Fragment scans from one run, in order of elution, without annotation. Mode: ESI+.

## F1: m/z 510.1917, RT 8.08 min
strong (>30%): 107.967 122.095 133.075 172.114 173.080 173.114 189.873 223.940 262.852 263.123 267.090 273.121 281.019 315.175 317.795 346.172 347.169 371.162 373.190 376.824 381.311 385.153 413.258 419.240 453.317 485.375 507.318 508.251 508.320 508.576

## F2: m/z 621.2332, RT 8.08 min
strong (>30%): 100.023 128.952 151.963 175.951 178.117 179.181 205.136 226.955 230.994 231.079 246.116 279.743 310.318 311.293 340.365 353.820 367.136 369.760 379.801 387.245 409.142 414.311 422.212 440.197 471.242 539.404 554.377 564.370 579.300 618.450 619.391 619.441
medium (5-30%): 159.147 301.138 309.131 482.254

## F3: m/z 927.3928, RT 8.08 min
strong (>30%): 537.394 538.397
medium (5-30%): 158.964 163.159 185.136 223.086 226.955 243.945 245.929 252.875 269.878 270.146 301.149 306.111 352.809 360.134 362.910 365.106 381.175 387.175 389.956 403.302 413.275 414.263 424.874 430.674 466.837 475.881 535.455 537.500 539.399 540.422 677.398 756.532 915.537 924.031

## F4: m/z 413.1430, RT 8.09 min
strong (>30%): 171.006 189.014 195.064 207.028 301.140 302.139
medium (5-30%): 128.961 137.009 151.003 165.980 172.008 172.115 189.824 191.911 211.082 243.948 257.967 265.966 266.989 298.279 301.246 301.318 302.373 324.329 325.333 367.388 381.156 408.808 411.351
weak (<5%): 273.851

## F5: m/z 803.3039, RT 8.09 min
strong (>30%): 413.265
medium (5-30%): 301.141 302.137 414.267 415.274
weak (<5%): 94.984 158.962 161.088 166.088 170.976 171.004 171.998 176.062 189.017 202.069 206.204 226.946 251.292 253.854 287.064 300.945 330.248 346.172 352.892 354.213 378.755 388.080 389.379 410.202 412.693 413.192 427.854 504.288 682.728 737.501 741.531

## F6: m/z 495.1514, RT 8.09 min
strong (>30%): 116.046 128.142 172.121 184.879 231.772 255.881 255.983 259.283 274.805 287.158 316.800 343.134 346.832 352.100 354.120 355.687 357.122 358.150 358.809 371.174 373.190 380.181 413.263 414.263 475.304 483.794 493.258 493.310

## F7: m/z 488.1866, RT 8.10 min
strong (>30%): 135.006 197.971 200.866 214.176 224.882 259.094 279.244 305.127 308.809 374.167 376.318 413.271 417.246 424.358 437.188 465.149 465.269 473.306 476.337 485.340 485.351 486.373

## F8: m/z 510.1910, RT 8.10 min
strong (>30%): 116.046 122.095 175.039 177.115 182.100 189.040 228.093 231.778 270.251 276.861 287.786 292.869 301.135 305.273 332.817 371.174 372.164 373.147 375.207 377.102 379.778 383.136 392.306 413.259 421.239 458.323 465.278 471.087 482.223 487.333 507.237 508.575

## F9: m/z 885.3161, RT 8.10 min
strong (>30%): 226.951 371.170 473.092 474.106 495.305
medium (5-30%): 118.051 133.091 173.125 239.086 243.137 252.879 287.961 294.933 330.248 372.145 414.907 422.883 430.919 443.364 458.374 460.918 463.806 472.102 474.150 487.750 496.316 497.011 509.113 527.307 567.396 594.410 722.304 821.280 825.815 881.717 883.733

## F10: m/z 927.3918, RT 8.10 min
strong (>30%): 226.958 537.394 538.390
medium (5-30%): 177.091 210.242 213.007 228.951 231.064 231.104 259.096 261.110 265.945 287.705 298.911 305.096 330.237 334.162 355.053 357.062 362.170 369.190 374.279 402.032 414.376 422.085 433.036 501.329 539.388 565.946 598.396 643.137 772.104 920.048 923.559 923.601 925.635

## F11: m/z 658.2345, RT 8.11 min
strong (>30%): 95.011 118.079 172.115 184.891 189.092 189.130 214.957 217.104 223.143 226.947 228.144 246.142 254.902 274.143 275.151 304.144 310.164 312.179 329.251 343.183 356.153 371.159 382.334 434.169 443.310 486.285 504.319 546.284 546.311 547.310 595.449 598.399 599.413 621.407 655.934 656.423

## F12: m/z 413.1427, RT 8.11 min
strong (>30%): 104.981 160.014 160.107 181.058 189.010 195.067 210.955 215.060 247.978 274.997 312.292 343.910 348.829 355.226 371.164 385.200 399.156 411.340
medium (5-30%): 195.161 342.693 382.210 411.311

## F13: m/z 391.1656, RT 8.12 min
strong (>30%): 121.025 149.025 184.893
medium (5-30%): 145.873 150.020 186.890 191.192 208.842 227.928 279.148 318.041 329.114 333.123 376.199 389.046 389.238

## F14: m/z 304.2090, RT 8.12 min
strong (>30%): 212.239 276.156 287.141 302.169

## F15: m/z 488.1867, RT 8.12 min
strong (>30%): 100.128 118.061 129.985 135.002 158.966 184.898 185.126 200.863 202.126 216.908 217.096 218.070 242.846 301.177 306.899 347.210 355.432 358.007 361.196 411.408 440.335 459.372 485.370 486.335 486.394
medium (5-30%): 323.255 391.286

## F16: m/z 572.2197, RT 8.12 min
strong (>30%): 121.060 124.117 129.987 137.065 147.041 163.116 175.097 175.116 176.104 184.886 187.097 193.112 202.114 216.826 220.127 221.141 229.014 242.102 248.129 249.122 252.875 266.134 288.121 309.923 317.172 323.176 332.135 348.144 370.733 371.165 400.253 401.248 461.258 512.371 537.378 569.313

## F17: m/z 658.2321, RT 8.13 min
strong (>30%): 119.047 122.092 133.110 135.006 157.844 172.115 185.885 186.890 200.147 216.103 225.196 229.123 246.147 247.126 262.172 269.254 274.134 292.152 326.807 334.155 374.153 436.211 471.122 495.770 498.335 500.376 507.135 507.269 516.351 517.464 539.401 576.402 598.415 599.380 599.433 605.668

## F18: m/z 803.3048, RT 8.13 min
strong (>30%): 158.961 210.987 225.893 226.955 261.107 301.138 311.923 329.858 341.298 371.158 405.840 413.267 520.370 521.315 801.101 801.484 801.699
medium (5-30%): 127.072 129.983 132.986 257.910 300.897 301.902 315.190 320.865 344.797 349.234 373.267 409.247 415.204 430.237 594.804 615.420 665.569 733.392 799.609

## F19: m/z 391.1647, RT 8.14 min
strong (>30%): 109.014 149.024 150.021 167.041 196.044 280.166
medium (5-30%): 118.064 137.009 151.025 195.083 217.935 233.843 296.333 389.203 389.250
weak (<5%): 340.354 388.708

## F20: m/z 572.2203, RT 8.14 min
strong (>30%): 129.986 174.125 202.122 220.133 248.129 249.138 266.137 329.251 400.242 401.250 460.266 512.367 541.348
medium (5-30%): 107.107 143.863 147.041 184.896 188.035 194.123 202.976 203.100 219.109 221.132 226.950 267.164 288.127 288.992 289.116 310.094 330.129 349.161 374.264 432.233 461.267 565.516 569.242

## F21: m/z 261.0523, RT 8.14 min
strong (>30%): 193.093 201.154 203.123 231.227 234.111 248.127
medium (5-30%): 218.747

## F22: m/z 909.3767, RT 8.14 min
strong (>30%): 111.081 121.889 129.989 156.044 158.969 216.926 226.952 264.096 265.953 265.979 325.129 326.063 353.263 362.158 368.881 375.180 385.775 430.909 449.301 471.126 471.251 483.330 500.862 508.920 520.774 537.411 538.407 548.168 579.502 587.936 714.293 786.193 837.674 842.618 857.479 905.270

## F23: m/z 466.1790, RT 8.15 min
strong (>30%): 108.077 129.983 154.967 168.970 170.007 200.029 215.954 226.063 227.016 230.997 296.292 428.266 463.294 464.300
medium (5-30%): 113.060 330.720

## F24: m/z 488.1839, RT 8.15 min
strong (>30%): 133.984 148.005 191.038 268.302 319.797 337.141 370.975 374.217 411.267 431.315 435.251 485.340 485.491 486.355
medium (5-30%): 185.882 208.879 243.032 244.088 262.108 269.039 368.785 370.358 447.333

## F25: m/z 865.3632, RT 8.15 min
strong (>30%): 149.029 158.966 200.953 207.034 226.956 239.982 274.921 301.920 302.733 309.993 327.898 360.886 369.791 372.180 420.076 439.876 453.318 455.108 463.245 470.336 473.084 476.724 481.306 487.109 496.085 524.792 533.293 592.476 632.136 653.052 668.029 713.049 757.069 758.006 856.535 862.463

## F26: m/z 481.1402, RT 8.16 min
strong (>30%): 107.965 114.042 121.876 140.149 173.080 218.915 224.096 225.857 245.792 283.182 307.810 314.967 318.169 321.811 331.142 335.182 338.305 347.136 366.146 366.862 384.377 414.255 416.385 479.238
medium (5-30%): 126.967 234.041 475.170 479.326

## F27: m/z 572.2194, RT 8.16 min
strong (>30%): 106.065 119.041 123.944 149.070 158.891 159.117 175.109 184.888 202.117 204.134 236.147 247.089 248.122 311.326 317.172 331.240 339.188 352.086 389.156 400.251 432.950 434.691 457.297 459.283 460.266 461.267 482.102 484.307 496.125 512.415 532.352 561.368 565.426 569.317 570.325 570.351

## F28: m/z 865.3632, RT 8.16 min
strong (>30%): 107.967 134.092 135.011 156.895 158.974 161.020 177.111 200.951 208.146 226.953 236.153 257.074 270.982 299.067 302.217 309.103 312.123 318.133 459.949 462.325 473.096 487.940 519.780 522.743 646.397 665.701 670.156 698.914 702.697 719.734 720.819 750.453 803.475 835.516 836.719 862.803

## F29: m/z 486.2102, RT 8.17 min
strong (>30%): 111.096 128.952 129.978 150.071 217.084 244.101 245.125 262.098 265.146 279.061 289.016 359.749 374.234 375.234 461.717 465.905 483.309 483.357
medium (5-30%): 186.113 219.221 222.893 287.020 375.408 377.749 378.081 442.280 483.392 484.477

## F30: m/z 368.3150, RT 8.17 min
strong (>30%): 142.076 142.931 147.108 184.880 268.256 282.289 303.978 324.326 350.172
medium (5-30%): 265.013

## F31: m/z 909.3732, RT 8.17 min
strong (>30%): 117.090 133.091 193.134 202.984 203.112 226.951 226.983 227.952 282.095 320.869 336.919 337.280 343.136 362.929 372.875 394.213 395.222 415.252 420.893 466.228 481.267 506.261 506.696 523.379 537.383 571.700 605.379 652.829 657.046 745.423 787.349 838.487 845.568 905.643 906.630 907.697

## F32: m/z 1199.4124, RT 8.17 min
strong (>30%): 129.989 142.941 158.964 215.913 219.176 226.947 243.926 284.822 305.211 311.937 315.183 321.882 338.762 352.063 357.898 437.188 452.217 462.248 513.253 555.883 562.435 583.880 591.314 595.057 603.187 641.810 708.528 728.781 793.711 844.538 845.550 909.238 926.574 1021.290 1169.209 1177.431

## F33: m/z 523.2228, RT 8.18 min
strong (>30%): 481.279 482.292
medium (5-30%): 123.119 128.954 171.065 172.126 184.883 189.051 248.906 252.885 253.876 270.818 311.315 314.223 320.858 320.965 369.209 369.987 398.950 421.232 425.236 437.234 453.327 455.389 481.145 483.304 499.273 518.606 520.825
weak (<5%): 414.470 459.509 482.482

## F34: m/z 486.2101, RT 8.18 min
strong (>30%): 124.050 217.061 223.122 226.186 262.100 335.047 363.780 374.227 375.238 376.234 412.301
medium (5-30%): 107.967 162.073 192.142 219.262 226.953 243.911 281.136 305.711 321.193 377.188 422.041 458.196 483.365

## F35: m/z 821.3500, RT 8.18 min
strong (>30%): 120.092 137.017 156.098 158.967 214.832 224.886 235.108 235.166 236.165 255.064 256.091 258.940 261.097 262.101 279.088 282.272 283.273 306.983 353.832 411.126 428.909 439.421 472.367 480.011 492.995 505.854 530.686 533.942 598.966 619.064 621.383 663.844 751.521 799.170 804.936 818.534

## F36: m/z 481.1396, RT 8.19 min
strong (>30%): 97.095 106.061 133.094 140.956 145.119 148.112 165.156 184.887 185.896 193.870 194.115 204.112 245.939 288.161 338.369 343.139 372.276 391.141 425.355 439.213 479.239 479.322
medium (5-30%): 477.293

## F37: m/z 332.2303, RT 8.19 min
strong (>30%): 142.986 240.265
medium (5-30%): 136.074 146.096 171.106 292.161

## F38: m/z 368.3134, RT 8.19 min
strong (>30%): 121.106 139.062 150.100 170.194 170.984 179.899 184.886 196.975 200.133 283.256 296.110 324.322 324.347 347.036 361.238
medium (5-30%): 129.065 342.745

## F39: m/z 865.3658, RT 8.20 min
strong (>30%): 156.948 168.939 184.888 189.068 199.045 204.106 220.162 222.157 225.044 252.876 254.870 255.070 265.956 287.030 291.243 319.224 322.879 329.247 385.189 415.284 461.191 471.086 472.099 473.111 493.336 537.415 603.456 658.133 678.933 693.452 719.366 729.597 779.549 852.637 862.593 863.601

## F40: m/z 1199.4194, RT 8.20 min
strong (>30%): 120.990 158.964 218.924 219.174 220.168 226.951 265.969 320.858 324.178 331.193 355.777 392.997 402.899 413.267 416.165 430.179 430.910 437.746 455.112 477.894 488.908 491.909 505.241 511.460 529.137 602.918 613.836 619.301 622.883 666.729 720.888 766.160 778.272 806.287 909.652 921.619

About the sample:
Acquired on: maXis
Method: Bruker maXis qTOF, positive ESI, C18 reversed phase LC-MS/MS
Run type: standard
Study: NIH Natural Products Library
